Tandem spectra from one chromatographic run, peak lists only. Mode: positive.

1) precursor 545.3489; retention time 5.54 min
259.251 / 14
273.335 / 93
274.343 / 27
313.235 / 22
355.264 / 22
386.193 / 14
399.411 / 15
427.036 / 15
444.774 / 20
457.479 / 17
468.570 / 21
469.667 / 29
485.452 / 41
487.216 / 24
499.405 / 52
509.514 / 16
510.411 / 41
513.351 / 23
526.599 / 35
527.473 / 100
528.431 / 69
536.585 / 14

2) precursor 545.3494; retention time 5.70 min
184.076 / 20
185.126 / 14
186.066 / 9
273.237 / 81
274.256 / 21
329.371 / 9
359.411 / 9
384.359 / 9
415.271 / 23
417.305 / 10
421.455 / 10
444.123 / 9
445.060 / 27
451.440 / 12
457.199 / 26
458.920 / 11
485.318 / 14
487.373 / 19
526.454 / 39
527.378 / 100
528.339 / 61
537.040 / 9

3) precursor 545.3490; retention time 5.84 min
184.073 / 46
185.135 / 28
186.107 / 27
211.249 / 11
307.317 / 8
345.196 / 8
399.219 / 9
403.264 / 8
415.264 / 12
457.491 / 8
468.547 / 9
485.436 / 22
487.265 / 20
491.066 / 14
500.437 / 10
501.428 / 11
510.283 / 23
525.399 / 10
526.488 / 88
527.462 / 100
528.388 / 42
536.458 / 43

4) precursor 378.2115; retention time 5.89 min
85.075 / 11
99.079 / 59
111.142 / 26
113.077 / 37
115.024 / 41
123.165 / 31
125.138 / 9
131.155 / 10
137.157 / 11
141.067 / 29
142.103 / 14
155.124 / 12
157.121 / 44
169.152 / 17
248.150 / 30
290.272 / 14
318.279 / 15
342.256 / 16
343.220 / 31
359.392 / 21
360.280 / 100
361.230 / 74

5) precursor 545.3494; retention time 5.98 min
90.027 / 5
104.107 / 47
105.110 / 17
130.066 / 4
154.817 / 5
183.019 / 5
183.937 / 5
184.073 / 100
185.076 / 42
186.077 / 34
189.053 / 4
204.969 / 4
258.285 / 5
265.982 / 4
268.061 / 4
270.239 / 4
327.337 / 4
375.225 / 5
436.784 / 5
526.315 / 11

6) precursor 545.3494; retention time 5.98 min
184.110 / 21
185.185 / 8
186.140 / 4
311.295 / 3
328.303 / 3
341.214 / 3
345.248 / 5
355.238 / 3
415.185 / 5
431.238 / 3
441.358 / 3
451.333 / 3
457.235 / 5
468.098 / 3
483.252 / 4
485.298 / 6
487.304 / 4
499.297 / 3
524.446 / 5
526.331 / 100
527.349 / 68
528.325 / 18

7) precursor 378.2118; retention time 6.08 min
95.130 / 23
97.102 / 43
99.075 / 54
101.101 / 30
111.098 / 30
113.068 / 25
114.998 / 42
123.084 / 29
141.058 / 21
157.067 / 36
171.223 / 15
248.172 / 27
289.332 / 16
315.301 / 12
318.243 / 25
320.299 / 16
321.105 / 28
322.197 / 48
343.271 / 23
359.347 / 29
360.294 / 100
361.214 / 80

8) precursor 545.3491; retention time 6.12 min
149.172 / 9
224.983 / 6
238.840 / 5
253.028 / 7
299.270 / 7
305.215 / 8
355.098 / 4
357.170 / 4
370.191 / 6
391.380 / 4
393.179 / 9
425.351 / 7
457.370 / 5
468.526 / 7
481.425 / 5
483.211 / 7
487.380 / 13
501.688 / 5
510.281 / 4
526.326 / 100
527.417 / 46
528.426 / 10

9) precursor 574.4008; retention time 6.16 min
472.539 / 7
481.073 / 100
481.906 / 15
514.614 / 2
529.488 / 2
539.451 / 14
555.551 / 4
556.592 / 12
557.363 / 19
565.136 / 7

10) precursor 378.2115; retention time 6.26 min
97.100 / 53
99.096 / 76
101.114 / 26
111.136 / 33
113.138 / 41
115.077 / 42
123.120 / 30
137.167 / 12
140.988 / 22
142.114 / 21
157.090 / 45
191.200 / 11
194.928 / 13
231.175 / 14
248.231 / 43
265.224 / 10
306.216 / 10
318.354 / 25
332.291 / 10
342.280 / 11
360.357 / 100
361.284 / 58

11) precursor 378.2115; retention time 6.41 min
97.046 / 42
99.109 / 65
101.112 / 22
113.126 / 33
115.067 / 55
123.070 / 37
125.157 / 14
131.150 / 12
137.102 / 16
141.124 / 18
142.103 / 16
157.177 / 38
231.061 / 11
248.064 / 42
289.290 / 20
318.220 / 20
332.311 / 12
342.255 / 21
343.052 / 18
359.314 / 23
360.365 / 100
361.139 / 54

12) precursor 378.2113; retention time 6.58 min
97.088 / 29
99.031 / 58
101.099 / 13
109.108 / 16
113.049 / 28
115.057 / 43
123.111 / 25
124.126 / 11
125.067 / 11
141.091 / 29
142.167 / 16
155.157 / 14
157.032 / 35
191.097 / 13
248.136 / 24
290.315 / 9
315.252 / 10
318.144 / 16
343.204 / 18
359.269 / 27
360.293 / 100
361.181 / 61

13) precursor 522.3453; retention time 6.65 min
184.060 / 82
185.079 / 34
186.063 / 23
502.408 / 4
503.477 / 26
504.402 / 100

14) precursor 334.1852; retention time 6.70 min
97.135 / 32
99.070 / 22
101.083 / 36
109.145 / 26
111.127 / 23
113.137 / 20
115.091 / 24
123.128 / 16
125.130 / 14
149.099 / 15
153.078 / 14
157.167 / 22
167.054 / 21
169.147 / 28
171.120 / 48
203.207 / 13
204.238 / 16
215.167 / 20
257.213 / 14
299.268 / 17
316.282 / 86
317.216 / 100

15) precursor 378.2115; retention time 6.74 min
97.046 / 50
99.099 / 48
101.051 / 19
109.081 / 19
111.067 / 22
113.016 / 40
115.115 / 37
123.063 / 24
137.172 / 15
141.108 / 26
142.139 / 20
155.144 / 21
157.097 / 43
159.053 / 15
191.224 / 15
231.063 / 14
248.127 / 47
318.270 / 18
343.148 / 28
359.315 / 35
360.219 / 100
361.178 / 95

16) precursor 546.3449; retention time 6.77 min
104.107 / 39
105.110 / 9
184.073 / 100
185.077 / 30
186.077 / 12
527.332 / 9
528.334 / 5
546.344 / 9

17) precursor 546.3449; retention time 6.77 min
184.099 / 25
185.102 / 6
527.418 / 100
528.337 / 26
529.373 / 2

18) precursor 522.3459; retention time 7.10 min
168.005 / 2
184.059 / 16
185.099 / 6
186.065 / 3
392.378 / 2
457.493 / 6
458.478 / 5
461.237 / 57
462.451 / 4
467.410 / 6
468.454 / 4
485.500 / 8
486.510 / 12
487.318 / 2
502.409 / 2
503.479 / 38
504.425 / 100
505.373 / 6

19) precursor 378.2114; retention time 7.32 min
95.105 / 12
97.062 / 30
99.041 / 39
101.081 / 18
109.059 / 10
111.090 / 19
113.140 / 35
115.051 / 38
123.072 / 28
141.114 / 17
157.008 / 34
195.080 / 20
231.194 / 10
248.212 / 25
289.254 / 16
318.162 / 16
319.288 / 10
336.230 / 9
342.968 / 29
359.345 / 51
360.268 / 100
361.247 / 83

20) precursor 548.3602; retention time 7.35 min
184.103 / 30
185.171 / 8
186.198 / 2
528.603 / 2
529.463 / 100
530.450 / 59
531.388 / 3

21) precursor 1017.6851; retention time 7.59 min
478.390 / 17
496.399 / 96
504.390 / 11
510.410 / 7
522.406 / 100
536.425 / 6
625.515 / 44
679.492 / 8
958.716 / 3

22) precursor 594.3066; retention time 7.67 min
184.022 / 12
431.250 / 4
475.232 / 9
478.266 / 15
520.322 / 2
534.304 / 100
535.226 / 22
557.481 / 3
558.545 / 2
575.439 / 12
576.452 / 17
577.418 / 5

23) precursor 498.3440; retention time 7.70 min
104.115 / 8
105.127 / 3
184.090 / 35
185.081 / 13
186.088 / 5
478.551 / 4
479.400 / 100
480.393 / 77

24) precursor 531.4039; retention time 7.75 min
104.107 / 41
105.110 / 12
184.073 / 100
185.077 / 33
186.077 / 17
512.392 / 7
513.394 / 8

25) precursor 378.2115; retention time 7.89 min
99.062 / 53
101.119 / 24
109.128 / 13
110.985 / 28
113.055 / 32
115.153 / 27
123.072 / 27
133.118 / 10
137.183 / 11
141.055 / 41
157.094 / 46
159.128 / 14
195.138 / 34
196.175 / 13
248.227 / 31
280.339 / 12
318.282 / 18
342.327 / 17
343.195 / 17
359.276 / 22
360.272 / 100
361.264 / 89

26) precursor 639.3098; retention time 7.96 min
337.023 / 4
338.026 / 3
339.028 / 2
393.086 / 5
394.089 / 8
395.092 / 7
470.119 / 2
471.122 / 2
525.180 / 3
526.183 / 20
527.186 / 31
581.244 / 3
582.245 / 36
583.248 / 100
639.310 / 15

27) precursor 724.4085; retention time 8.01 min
321.190 / 20
406.174 / 31
409.355 / 18
535.517 / 20
551.329 / 19
567.381 / 18
578.482 / 20
594.412 / 26
603.347 / 33
607.531 / 21
621.393 / 21
647.421 / 18
661.355 / 20
663.550 / 36
664.430 / 24
665.403 / 48
666.407 / 20
705.537 / 53
706.454 / 100
707.503 / 83
715.393 / 19
716.048 / 18

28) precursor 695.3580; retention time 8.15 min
97.065 / 3
99.044 / 3
104.107 / 4
123.041 / 6
133.086 / 3
181.083 / 3
184.073 / 100
185.077 / 6
195.098 / 3
209.078 / 4
237.109 / 3
295.149 / 3
307.149 / 3
307.262 / 16
308.266 / 8
365.224 / 2
433.876 / 2
512.242 / 2
558.274 / 2
559.320 / 2

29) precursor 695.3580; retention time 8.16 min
184.110 / 41
307.287 / 21
393.341 / 14
435.315 / 11
437.400 / 11
451.362 / 12
463.405 / 11
465.373 / 11
467.356 / 10
479.372 / 12
507.444 / 14
553.441 / 10
565.430 / 40
591.504 / 10
607.433 / 12
619.455 / 14
621.484 / 17
635.492 / 41
637.461 / 22
676.674 / 12
677.542 / 100
678.486 / 38

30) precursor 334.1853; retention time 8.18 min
97.119 / 31
99.052 / 25
101.111 / 27
109.063 / 13
111.104 / 13
113.097 / 18
115.125 / 18
125.101 / 7
149.047 / 14
151.141 / 9
157.185 / 15
167.091 / 17
169.139 / 28
171.219 / 33
204.209 / 10
215.095 / 16
257.207 / 11
274.264 / 12
298.201 / 8
299.226 / 23
316.282 / 71
317.227 / 100

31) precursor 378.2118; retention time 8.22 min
85.111 / 3
97.059 / 7
99.031 / 10
111.112 / 5
113.109 / 6
115.123 / 7
123.149 / 7
141.084 / 7
142.187 / 4
157.088 / 9
195.161 / 10
196.131 / 4
248.232 / 5
318.115 / 6
319.249 / 100
320.375 / 5
333.398 / 3
342.305 / 3
343.220 / 3
359.333 / 8
360.310 / 21
361.283 / 15

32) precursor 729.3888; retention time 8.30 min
669.358 / 12
670.389 / 66
671.380 / 100
711.552 / 3

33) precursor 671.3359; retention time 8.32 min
181.026 / 22
182.029 / 6
189.030 / 3
245.093 / 6
246.097 / 4
283.109 / 10
284.112 / 6
285.115 / 4
313.120 / 22
314.123 / 23
315.125 / 9
369.182 / 53
370.185 / 81
371.188 / 44
503.151 / 3
557.204 / 9
558.209 / 43
559.211 / 44
613.269 / 6
614.271 / 71
615.275 / 100
671.326 / 48

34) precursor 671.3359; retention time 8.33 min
369.232 / 4
370.249 / 6
557.280 / 2
558.318 / 6
559.288 / 3
613.585 / 17
614.445 / 100
615.352 / 60

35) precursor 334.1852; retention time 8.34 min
99.032 / 39
101.134 / 29
109.122 / 27
111.149 / 11
113.121 / 29
115.118 / 23
123.116 / 14
131.122 / 13
139.126 / 11
149.115 / 21
155.163 / 8
157.093 / 19
171.102 / 30
210.215 / 9
215.240 / 24
229.181 / 8
274.315 / 24
292.203 / 12
299.243 / 14
316.185 / 83
317.161 / 100
325.166 / 10

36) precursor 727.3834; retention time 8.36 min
123.042 / 4
128.922 / 3
128.935 / 3
213.069 / 4
270.221 / 3
329.133 / 4
369.181 / 11
395.913 / 4
500.907 / 4
567.463 / 3
613.265 / 36
669.330 / 100
727.386 / 23

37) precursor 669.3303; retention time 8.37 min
181.026 / 20
189.031 / 3
227.046 / 4
245.093 / 8
283.109 / 12
313.119 / 31
339.171 / 3
353.186 / 2
369.182 / 100
383.197 / 3
501.143 / 4
557.206 / 52
613.268 / 82
669.330 / 33

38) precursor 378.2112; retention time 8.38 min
97.063 / 41
99.087 / 48
111.131 / 16
113.055 / 29
115.105 / 28
137.088 / 13
141.068 / 40
151.056 / 44
155.070 / 12
157.142 / 46
191.235 / 10
195.171 / 13
248.167 / 37
289.299 / 12
318.240 / 32
319.217 / 50
332.303 / 12
333.408 / 25
343.237 / 22
359.371 / 29
360.310 / 87
361.244 / 100

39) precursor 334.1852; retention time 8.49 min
97.134 / 39
99.115 / 17
101.065 / 29
109.116 / 21
111.068 / 13
113.121 / 24
123.132 / 17
139.099 / 12
149.152 / 29
157.155 / 23
167.045 / 25
169.184 / 39
171.171 / 19
204.124 / 18
215.201 / 30
274.192 / 23
276.247 / 13
298.256 / 13
299.265 / 13
306.214 / 16
316.255 / 100
317.146 / 94

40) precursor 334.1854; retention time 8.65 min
95.093 / 7
97.042 / 26
99.119 / 25
101.087 / 39
109.082 / 16
111.142 / 13
113.075 / 20
123.074 / 7
141.163 / 9
149.144 / 15
157.027 / 22
167.141 / 17
169.036 / 20
171.084 / 14
215.190 / 10
257.205 / 9
270.828 / 8
276.220 / 14
292.279 / 7
299.219 / 22
316.225 / 59
317.248 / 100

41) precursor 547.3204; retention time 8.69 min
104.107 / 3
109.101 / 2
123.080 / 2
133.086 / 4
146.982 / 96
147.985 / 3
341.304 / 33
342.308 / 20
363.284 / 2
487.278 / 100
488.282 / 60
528.513 / 2
529.415 / 3
529.486 / 3

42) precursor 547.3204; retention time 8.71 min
417.268 / 2
459.429 / 2
487.324 / 100
488.303 / 39
489.306 / 2
528.620 / 4
529.437 / 16
530.428 / 6

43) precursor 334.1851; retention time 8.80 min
99.090 / 28
101.108 / 30
109.135 / 23
111.093 / 11
115.135 / 40
122.120 / 8
123.167 / 15
125.046 / 11
139.119 / 16
149.098 / 17
157.165 / 29
167.123 / 22
169.190 / 28
171.108 / 39
204.261 / 13
206.191 / 8
215.175 / 24
271.150 / 12
299.305 / 16
306.293 / 9
316.282 / 66
317.189 / 100

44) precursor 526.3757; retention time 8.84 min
184.098 / 94
185.069 / 39
186.081 / 19
506.435 / 4
507.489 / 50
508.472 / 100
509.460 / 16

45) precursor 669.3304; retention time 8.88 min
181.026 / 18
189.031 / 3
227.046 / 3
245.093 / 7
283.109 / 12
313.120 / 31
339.172 / 3
353.187 / 3
369.182 / 100
383.198 / 3
501.143 / 4
557.206 / 56
613.269 / 89
669.331 / 42

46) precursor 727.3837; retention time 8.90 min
353.309 / 22
381.168 / 26
383.273 / 37
397.252 / 19
409.317 / 23
423.231 / 21
425.217 / 38
437.077 / 19
439.339 / 20
481.305 / 21
483.267 / 40
497.296 / 20
539.267 / 35
597.339 / 76
639.410 / 45
666.719 / 34
667.525 / 44
669.453 / 92
692.601 / 23
708.599 / 42
709.522 / 100
710.627 / 40

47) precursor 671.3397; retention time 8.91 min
181.026 / 33
182.029 / 7
183.030 / 4
189.032 / 5
227.046 / 3
245.094 / 10
246.098 / 7
283.109 / 11
284.112 / 10
313.120 / 27
314.123 / 27
315.125 / 11
363.171 / 5
369.181 / 73
370.185 / 100
371.188 / 47
557.204 / 10
558.209 / 46
559.211 / 48
613.263 / 7
614.270 / 71
615.274 / 100

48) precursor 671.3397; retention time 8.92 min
283.286 / 3
369.213 / 4
370.218 / 6
558.261 / 6
559.248 / 3
575.389 / 5
593.350 / 11
613.491 / 17
614.384 / 100
615.283 / 49
621.339 / 3
639.353 / 5
653.461 / 9
654.515 / 4

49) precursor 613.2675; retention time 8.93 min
181.026 / 7
189.031 / 4
227.047 / 5
239.047 / 2
245.094 / 9
257.057 / 2
283.109 / 13
297.125 / 3
313.119 / 100
327.135 / 3
369.182 / 28
383.198 / 2
501.143 / 9
557.206 / 85
613.268 / 36

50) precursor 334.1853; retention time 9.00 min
97.119 / 34
99.088 / 21
101.087 / 33
111.141 / 17
115.139 / 20
121.113 / 9
123.088 / 25
141.115 / 8
149.065 / 24
153.145 / 12
157.126 / 18
167.199 / 18
169.116 / 27
171.183 / 30
183.092 / 9
215.221 / 12
274.295 / 13
291.008 / 8
292.321 / 9
299.200 / 30
316.274 / 100
317.242 / 98

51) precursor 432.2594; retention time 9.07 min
275.341 / 3
279.216 / 2
289.347 / 3
303.334 / 3
319.121 / 4
321.029 / 7
323.101 / 5
333.345 / 2
345.343 / 4
357.426 / 2
359.315 / 2
369.450 / 3
373.211 / 7
375.420 / 6
387.442 / 9
389.403 / 3
397.361 / 10
398.383 / 4
405.499 / 4
414.447 / 7
415.396 / 100
416.305 / 38

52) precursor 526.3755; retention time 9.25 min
184.084 / 37
185.081 / 13
186.086 / 6
506.548 / 4
507.475 / 100
508.430 / 94
509.228 / 2

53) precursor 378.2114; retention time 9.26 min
97.134 / 36
99.095 / 50
111.119 / 22
113.056 / 20
115.111 / 42
123.118 / 27
125.145 / 11
127.071 / 10
141.103 / 28
142.955 / 11
157.102 / 43
231.145 / 9
248.108 / 27
289.228 / 10
315.094 / 11
318.161 / 18
320.164 / 9
342.406 / 13
343.221 / 18
359.441 / 33
360.243 / 100
361.278 / 79

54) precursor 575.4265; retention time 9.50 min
295.194 / 29
297.241 / 7
387.296 / 6
403.400 / 9
445.389 / 4
461.414 / 6
515.258 / 9
517.383 / 5
521.470 / 6
539.489 / 20
556.473 / 8
557.532 / 100
558.378 / 8

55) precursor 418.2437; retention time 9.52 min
127.156 / 6
151.179 / 7
181.021 / 15
275.236 / 9
291.247 / 6
305.236 / 7
307.227 / 6
319.244 / 10
321.281 / 15
331.335 / 10
345.277 / 6
359.180 / 23
361.317 / 17
363.287 / 17
373.325 / 13
375.346 / 11
383.372 / 15
384.248 / 8
391.217 / 10
400.368 / 11
401.330 / 100
402.217 / 30

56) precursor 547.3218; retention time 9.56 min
303.234 / 5
309.269 / 11
375.254 / 5
403.436 / 6
417.280 / 17
443.381 / 5
447.362 / 10
459.390 / 14
471.322 / 7
473.284 / 6
487.248 / 50
488.271 / 15
489.323 / 15
501.443 / 8
503.330 / 8
510.299 / 6
511.474 / 12
512.354 / 8
528.431 / 36
529.395 / 100
530.312 / 37
538.475 / 4

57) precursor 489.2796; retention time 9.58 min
321.210 / 7
327.127 / 7
345.299 / 6
359.225 / 11
361.282 / 5
377.155 / 8
401.287 / 15
413.224 / 6
415.363 / 7
429.278 / 13
431.251 / 27
433.398 / 5
443.369 / 9
444.354 / 5
445.413 / 18
453.290 / 11
454.315 / 8
457.331 / 10
470.514 / 20
471.396 / 100
472.357 / 41
480.837 / 40

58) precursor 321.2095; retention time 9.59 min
123.126 / 7
149.135 / 4
165.136 / 5
179.193 / 4
181.083 / 3
191.155 / 6
193.107 / 6
195.197 / 3
207.174 / 4
221.280 / 5
223.220 / 3
233.174 / 12
249.268 / 3
261.152 / 19
263.262 / 11
275.262 / 14
277.264 / 7
279.254 / 11
285.302 / 15
293.173 / 6
303.180 / 100
304.090 / 10

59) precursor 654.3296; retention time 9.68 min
103.039 / 4
123.041 / 4
133.087 / 5
283.263 / 5
309.276 / 5
310.280 / 6
311.292 / 4
329.096 / 8
330.101 / 11
371.171 / 3
373.189 / 12
374.190 / 11
408.365 / 2
409.062 / 7
410.068 / 6
489.652 / 2
505.168 / 2
541.157 / 13
542.160 / 45
597.217 / 17
598.222 / 100
637.302 / 21

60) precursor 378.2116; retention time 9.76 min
97.123 / 28
99.062 / 48
101.086 / 20
109.122 / 18
111.134 / 23
113.145 / 25
115.072 / 36
123.118 / 29
141.127 / 17
142.110 / 11
157.085 / 56
185.137 / 10
195.057 / 11
248.148 / 30
289.313 / 11
318.303 / 16
320.344 / 10
342.055 / 12
343.247 / 15
359.379 / 36
360.298 / 100
361.168 / 69

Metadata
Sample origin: Homo sapiens
Instrument: LTQ Velos ETD
Sample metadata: method: LC-MS/MS lipidomics positive mode; material: blood plasma; clinical group: reference population, no known metabolic disease
Data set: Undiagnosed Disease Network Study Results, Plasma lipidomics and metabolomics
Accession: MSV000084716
